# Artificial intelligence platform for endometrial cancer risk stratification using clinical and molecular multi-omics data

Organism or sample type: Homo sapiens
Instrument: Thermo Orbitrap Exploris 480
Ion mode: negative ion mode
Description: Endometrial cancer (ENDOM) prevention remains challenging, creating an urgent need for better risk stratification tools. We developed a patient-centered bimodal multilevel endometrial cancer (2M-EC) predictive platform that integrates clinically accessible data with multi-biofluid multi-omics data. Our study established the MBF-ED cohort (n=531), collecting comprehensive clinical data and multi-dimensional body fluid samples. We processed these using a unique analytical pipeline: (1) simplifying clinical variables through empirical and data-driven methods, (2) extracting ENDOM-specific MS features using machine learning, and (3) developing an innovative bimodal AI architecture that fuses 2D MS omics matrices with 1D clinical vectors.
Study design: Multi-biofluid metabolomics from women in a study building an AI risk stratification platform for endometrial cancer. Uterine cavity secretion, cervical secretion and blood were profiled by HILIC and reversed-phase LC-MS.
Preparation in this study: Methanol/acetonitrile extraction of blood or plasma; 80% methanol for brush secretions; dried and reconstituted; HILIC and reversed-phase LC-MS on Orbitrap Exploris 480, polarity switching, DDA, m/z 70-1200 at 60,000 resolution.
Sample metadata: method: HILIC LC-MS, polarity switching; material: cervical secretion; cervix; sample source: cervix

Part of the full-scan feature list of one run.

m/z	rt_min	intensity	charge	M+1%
165.056	1.51	1.5e8	1	10
147.045	1.51	2.4e7	1	10
119.050	1.51	8.9e6	1	9
101.061	1.51	5.9e6	1	6
122.976	1.52	2.3e7	-	-
746.513	1.52	7.0e6	1	49
89.024	1.53	1.2e7	1	5
75.009	1.53	4.1e6	-	-
237.077	1.53	3.8e6	1	15
100.934	1.54	3.8e6	-	-
94.981	1.55	1.5e7	-	-
188.072	1.55	7.7e6	1	12
722.513	1.56	7.1e6	1	42
87.009	1.59	4.2e7	-	-
129.019	1.60	3.4e6	-	-
338.245	1.63	6.5e6	1	19
398.266	1.63	4.9e6	-	-
422.328	1.64	1.4e7	1	30
87.009	1.66	1.2e8	-	-
94.981	1.66	1.2e7	-	-
131.071	1.67	3.8e7	1	7
119.050	1.67	4.2e6	-	-
426.261	1.67	3.6e6	1	20
840.575	1.68	4.1e6	-	-
87.009	1.73	1.2e8	1	4
122.976	1.73	2.0e7	-	-
116.929	1.73	1.6e7	-	-
119.976	1.77	2.8e7	-	-
197.032	1.80	3.5e6	-	-
87.009	1.86	1.1e8	-	-
842.591	1.87	5.0e6	-	-
844.607	1.87	3.3e6	1	45
94.981	1.88	4.7e6	-	-
188.020	1.94	4.0e6	1	8
242.176	2.02	3.9e7	1	14
818.590	2.07	3.5e6	1	44
422.328	2.09	1.9e7	1	27
742.539	2.10	5.6e6	-	-
816.576	2.12	9.4e6	1	46
141.017	2.14	7.6e6	1	5
89.024	2.15	7.6e6	-	-
113.024	2.15	4.0e6	1	6
117.056	2.21	1.0e7	1	6
204.067	2.21	6.6e6	1	12
94.981	2.21	3.8e6	-	-
92.928	2.26	8.6e6	-	-
94.925	2.26	5.7e6	-	-
94.925	2.30	1.2e7	-	-
374.239	2.31	7.6e6	1	24
181.000	2.33	6.3e6	1	5
92.928	2.35	1.9e7	-	-
94.925	2.35	1.3e7	-	-
134.895	2.35	1.2e7	-	-
108.902	2.36	4.5e6	-	-
281.089	2.39	1.7e7	1	11
124.991	2.39	1.0e7	-	-
134.895	2.46	9.4e6	-	-
746.513	2.59	3.5e6	1	47
300.039	2.60	5.2e7	-	-
722.513	2.62	4.9e6	-	-
844.562	2.65	3.5e6	1	55
840.531	2.66	4.8e6	1	52
842.544	2.67	3.5e6	1	51
816.531	2.68	1.1e7	1	49
766.539	2.68	8.4e6	1	53
818.546	2.72	1.2e7	1	48
768.554	2.72	8.6e6	1	47
279.039	2.73	1.3e8	1	10
243.062	2.73	5.2e7	1	9
820.561	2.73	9.3e6	1	48
770.569	2.73	6.9e6	1	45
111.020	2.73	6.8e6	1	4
134.047	2.75	2.1e7	1	6
744.553	2.76	6.0e6	1	42
792.531	2.77	1.8e7	1	49
742.539	2.77	1.4e7	1	47
204.067	2.86	6.6e6	1	13
94.925	2.88	1.0e7	-	-
89.024	2.89	4.8e6	-	-
135.031	2.92	2.0e8	1	6
92.928	2.92	2.1e7	-	-
281.054	2.92	5.9e6	1	9
214.108	2.92	5.3e6	1	15
94.925	2.93	1.5e7	-	-
171.008	2.93	5.6e6	1	7
92.025	2.93	5.4e6	-	-
267.124	2.93	3.9e6	1	14
373.054	2.94	1.1e7	1	12
122.976	2.94	8.9e6	-	-
166.018	2.95	1.5e8	1	5
302.066	2.95	6.2e7	1	11
178.018	2.95	2.4e7	1	5
487.306	2.95	1.0e7	1	34
106.981	2.95	9.5e6	-	-
327.181	2.95	8.0e6	1	19
213.017	2.95	3.8e6	-	-
224.104	2.95	3.4e6	-	-
152.002	2.96	7.4e8	1	3
196.028	2.96	6.3e7	1	5
236.093	2.96	2.1e7	1	13
79.957	2.96	1.4e7	-	-
122.976	2.96	1.0e7	-	-
136.892	2.96	9.7e6	-	-
192.067	2.96	8.9e6	1	13
119.976	2.96	6.3e6	-	-
321.095	2.96	5.8e6	-	-
108.902	2.96	5.6e6	-	-
209.961	2.96	5.1e6	-	-
153.002	2.96	4.9e6	-	-
326.994	2.96	4.0e6	-	-
135.895	2.96	4.0e6	-	-
110.899	2.96	3.9e6	-	-
257.151	2.96	3.4e6	1	10
319.140	2.96	3.3e6	1	22
220.003	3.00	4.0e6	-	-
112.052	3.04	3.0e7	1	5
329.190	3.06	3.9e7	1	16
528.273	3.06	3.5e6	1	30
116.929	3.08	8.4e6	-	-
387.149	3.08	4.0e6	1	21
300.039	3.09	9.1e7	1	9
202.108	3.12	1.4e7	1	9
94.925	3.13	7.3e6	-	-
277.156	3.13	6.1e6	1	19
315.175	3.21	6.1e6	1	17
157.037	3.22	8.7e6	1	6
103.040	3.23	3.5e7	1	5
220.065	3.23	5.1e6	1	12
528.273	3.24	5.6e6	1	32
141.017	3.25	7.0e6	-	-
239.009	3.25	6.5e6	1	11
163.040	3.25	5.5e6	1	10
181.051	3.26	9.0e7	1	10
506.289	3.26	5.2e6	1	31
135.045	3.26	3.9e6	-	-
87.009	3.26	3.4e6	-	-
181.029	3.30	1.2e7	1	5
129.019	3.30	4.5e6	1	7
504.273	3.30	3.4e6	1	30
279.233	3.33	4.7e6	-	-
98.025	3.34	3.8e7	-	-
158.082	3.34	3.7e6	1	8
89.024	3.35	9.4e6	-	-
243.171	3.35	6.3e6	1	14
255.233	3.36	7.7e6	-	-
98.025	3.37	3.8e7	-	-
263.140	3.37	2.6e7	1	15
178.051	3.37	2.5e7	1	10
141.017	3.39	8.9e6	1	5
139.985	3.39	5.5e6	-	-
208.065	3.42	1.3e7	1	8
885.549	3.42	9.6e6	1	50
261.128	3.42	8.1e6	1	12
176.039	3.42	6.1e6	1	8
80.965	3.46	6.2e6	-	-
239.092	3.48	4.3e6	1	12
141.017	3.51	8.2e6	-	-
885.549	3.52	1.3e7	1	53
190.054	3.54	2.8e7	1	7
508.341	3.55	3.4e6	1	28
464.315	3.57	9.1e6	1	26
163.061	3.58	5.6e6	1	7
223.082	3.60	8.4e6	1	9
462.299	3.60	4.0e6	1	28
98.025	3.61	4.0e7	1	5
302.151	3.61	5.3e6	1	17
101.024	3.61	4.8e6	1	5
262.093	3.61	3.6e6	1	10
298.070	3.62	1.6e7	1	12
244.083	3.62	8.9e6	1	12
500.278	3.62	4.0e6	1	28
436.283	3.63	1.3e7	1	24
89.024	3.64	6.9e6	-	-
508.341	3.64	5.1e6	1	26
582.377	3.64	4.4e6	1	32
229.156	3.65	3.5e7	1	12
506.325	3.65	4.4e6	1	27
580.362	3.65	4.0e6	1	30
476.278	3.68	4.1e6	-	-
554.346	3.69	9.8e6	1	30
247.112	3.69	4.4e6	1	12
500.278	3.71	4.1e6	1	30
480.310	3.72	1.8e7	1	26
151.026	3.73	1.8e7	1	6
478.294	3.74	9.7e6	1	25
293.151	3.74	3.5e6	1	19
325.089	3.76	4.3e6	1	12
141.017	3.80	5.1e6	-	-
438.299	3.84	3.4e6	1	26
89.024	3.86	2.8e7	1	3
267.073	3.88	2.3e7	1	11
215.140	3.89	1.1e7	1	11
186.114	3.93	8.4e6	1	13
89.024	3.96	1.8e9	1	3
71.014	3.96	5.1e6	-	-
87.009	3.97	8.3e6	-	-
90.028	3.98	5.4e7	1	1
221.012	3.99	5.7e7	1	5
201.038	3.99	1.9e7	-	-
293.033	3.99	1.8e7	1	10
263.059	3.99	3.4e6	-	-
91.029	4.01	1.1e7	-	-
217.012	4.01	3.7e6	-	-
187.042	4.02	2.8e7	1	7
186.046	4.02	5.3e6	1	10
89.029	4.05	5.1e6	-	-
98.025	4.09	1.1e7	1	5
189.040	4.16	1.5e7	1	9
385.093	4.17	5.0e6	1	21
98.025	4.18	1.0e7	-	-
89.024	4.22	1.5e8	-	-
90.028	4.25	4.5e6	-	-
201.124	4.26	3.4e6	1	11
261.124	4.28	3.9e6	1	16
231.135	4.30	3.4e6	1	10
89.024	4.32	9.4e7	-	-
98.025	4.33	8.0e6	-	-
243.062	4.33	5.6e6	1	12
522.284	4.33	3.5e6	1	25
325.089	4.35	5.2e6	-	-
244.083	4.35	3.6e6	-	-
141.017	4.39	5.2e6	-	-
101.024	4.40	5.4e6	-	-
89.024	4.43	6.7e7	-	-
101.024	4.45	5.7e6	-	-
141.017	4.45	5.2e6	-	-
231.135	4.48	8.1e6	1	10
98.025	4.48	6.6e6	-	-
101.024	4.49	5.8e6	-	-
141.017	4.49	5.4e6	-	-
130.051	4.56	3.6e6	1	6
164.072	4.60	9.3e7	1	10
147.045	4.60	9.1e6	1	10
203.083	4.63	1.7e7	1	12
187.109	4.64	1.4e7	1	9
201.124	4.69	2.2e7	1	9
101.024	4.70	4.5e6	-	-
213.124	4.70	4.3e6	1	12
173.093	4.71	1.5e7	1	9
282.084	4.71	3.8e6	1	12
130.087	4.73	1.7e8	1	0
217.119	4.73	4.6e7	1	10
131.091	4.73	1.1e7	1	6
212.090	4.76	3.9e6	1	11
160.062	4.77	1.3e7	1	7
850.842	4.77	5.2e6	1	26
152.996	4.77	4.2e6	1	3
218.103	4.78	9.0e6	1	10
182.032	4.88	1.9e7	1	6
139.026	4.88	6.0e6	1	4
89.024	4.95	3.7e7	-	-
148.044	5.05	9.5e6	1	5
89.024	5.06	3.1e7	-	-
187.109	5.06	1.6e7	1	9
141.017	5.09	6.1e6	1	5
173.093	5.11	1.2e7	1	8
258.146	5.11	1.0e7	1	12
203.104	5.12	2.5e7	1	9
882.868	5.16	7.1e7	1	21
89.024	5.16	3.3e7	-	-
855.849	5.16	2.7e7	1	21
1023.983	5.16	1.4e7	1	34
141.017	5.16	6.2e6	-	-
1002.911	5.16	5.5e6	1	31
819.872	5.17	5.2e7	1	22
879.893	5.17	2.2e7	1	25
948.915	5.18	1.9e7	1	29
966.924	5.18	4.0e6	1	24
944.887	5.20	2.4e8	1	25
128.035	5.20	6.2e7	1	5
104.989	5.20	1.2e7	-	-
146.046	5.20	9.5e6	1	7
217.083	5.24	4.6e6	1	10
124.007	5.28	2.2e8	1	0
79.957	5.28	1.2e7	-	-
125.011	5.28	4.8e6	-	-
249.022	5.29	4.2e6	-	-
271.004	5.31	9.6e6	1	4
818.991	5.33	3.7e6	1	27
180.067	5.34	2.7e7	1	10
116.072	5.35	4.7e7	1	6
882.868	5.37	1.4e7	-	-
215.104	5.38	7.7e6	1	10
104.989	5.38	6.8e6	1	3
244.130	5.38	6.5e6	1	9
135.030	5.39	2.1e7	1	5
819.873	5.42	6.2e6	1	24
855.849	5.43	6.5e6	1	23
230.115	5.44	3.6e6	1	10
253.131	5.49	5.5e6	1	11
89.024	5.50	2.1e7	-	-
114.056	5.51	1.7e7	1	6
219.099	5.53	1.5e7	1	9
165.040	5.54	4.5e6	1	6
167.021	5.57	6.0e6	1	6
159.078	5.59	8.0e6	1	7
145.014	5.60	3.4e6	-	-
128.035	5.63	3.9e6	-	-
128.035	5.67	5.1e6	1	6
172.025	5.67	3.8e6	1	6
205.083	5.78	4.5e6	1	8
89.024	5.80	1.8e7	-	-
316.080	5.81	4.2e6	1	11
525.144	5.85	4.7e6	1	24
251.077	5.88	2.0e8	1	10
134.895	5.89	1.1e7	-	-
351.002	5.89	8.8e6	1	18
503.162	5.89	4.4e6	1	21
136.892	5.89	3.6e6	-	-
141.017	5.89	3.3e6	-	-
245.043	5.90	5.0e7	1	7
215.104	5.93	3.6e6	1	11
213.017	5.95	4.0e6	1	6
195.051	5.96	5.7e6	1	6
165.019	5.96	4.9e6	1	9
156.991	6.02	2.3e7	1	5
89.024	6.04	1.6e7	-	-
286.060	6.08	3.4e6	1	9
89.024	6.11	1.7e7	-	-
88.040	6.13	2.7e7	1	3
118.051	6.14	2.8e7	-	-
89.024	6.23	1.7e7	-	-
308.099	6.32	4.6e6	1	13
195.051	6.35	7.8e6	1	7
74.025	6.35	6.4e6	-	-
315.041	6.35	4.7e6	1	11
245.114	6.35	3.5e6	1	12
73.029	6.38	3.4e6	-	-
89.024	6.39	1.5e7	-	-
99.009	6.41	9.4e6	-	-
117.019	6.42	2.6e8	-	-
73.029	6.42	4.6e7	1	4
252.952	6.42	3.7e6	1	8
99.009	6.45	1.1e7	1	4
117.023	6.45	3.5e6	-	-
118.023	6.46	1.2e7	-	-
89.024	6.51	1.6e7	-	-
147.030	6.51	3.6e6	1	5
145.062	6.54	3.1e7	1	5
174.041	6.54	5.8e6	1	5
104.035	6.60	9.4e6	1	4
154.062	6.62	2.1e7	1	6
146.046	6.69	6.7e7	1	6
128.035	6.69	9.9e6	1	7
102.056	6.69	8.5e6	1	4
116.928	6.69	4.1e6	-	-
104.035	6.70	7.8e6	-	-
168.028	6.71	3.3e7	1	5
250.031	6.72	3.0e7	1	7
332.034	6.72	1.3e7	1	10
414.037	6.72	9.7e6	1	14
496.040	6.73	5.9e6	1	13
578.043	6.73	4.4e6	1	18
306.026	6.74	5.4e6	-	-
236.015	6.78	4.8e6	1	7
345.016	6.78	3.9e6	-	-
179.056	6.83	2.1e7	-	-
427.019	6.83	3.8e6	-	-
242.080	6.83	3.7e6	-	-
221.067	6.84	1.1e7	1	11
161.046	6.84	5.0e6	1	11
99.006	6.84	4.8e6	-	-
141.017	6.85	3.6e8	1	5
387.026	6.85	6.9e7	1	12
305.023	6.85	6.2e7	-	-
223.020	6.85	2.6e7	1	8
574.993	6.85	7.8e6	1	15
821.002	6.85	5.8e6	1	21
303.070	6.85	5.0e6	1	12
127.001	6.85	4.7e6	-	-
509.022	6.85	4.0e6	1	18
469.029	6.86	3.7e7	1	13
551.032	6.86	1.9e7	1	15
633.035	6.86	1.0e7	1	20
656.996	6.86	1.0e7	1	18
738.999	6.86	9.5e6	1	21
492.990	6.86	5.6e6	1	12
328.984	6.86	4.0e6	1	11
715.038	6.86	3.5e6	1	18
410.987	6.87	6.0e6	1	14
239.077	6.87	3.6e6	1	13
214.049	6.89	7.2e6	1	7
89.024	6.98	1.6e7	-	-
172.958	6.98	3.8e6	-	-
96.960	6.99	5.0e6	-	-
116.929	7.03	5.6e6	-	-
194.906	7.03	3.4e6	-	-
200.945	7.04	1.3e7	1	2
282.948	7.04	1.0e7	1	5
96.960	7.05	2.1e7	-	-
364.951	7.05	5.2e6	1	6
124.007	7.08	4.7e6	-	-
89.024	7.18	1.4e7	-	-
291.084	7.38	3.6e6	1	12
89.024	7.40	1.3e7	-	-
89.024	7.64	1.4e7	-	-
141.017	7.78	1.9e7	-	-
566.158	7.85	9.3e6	1	22
383.120	7.85	7.0e6	1	16
89.024	8.14	1.4e7	-	-
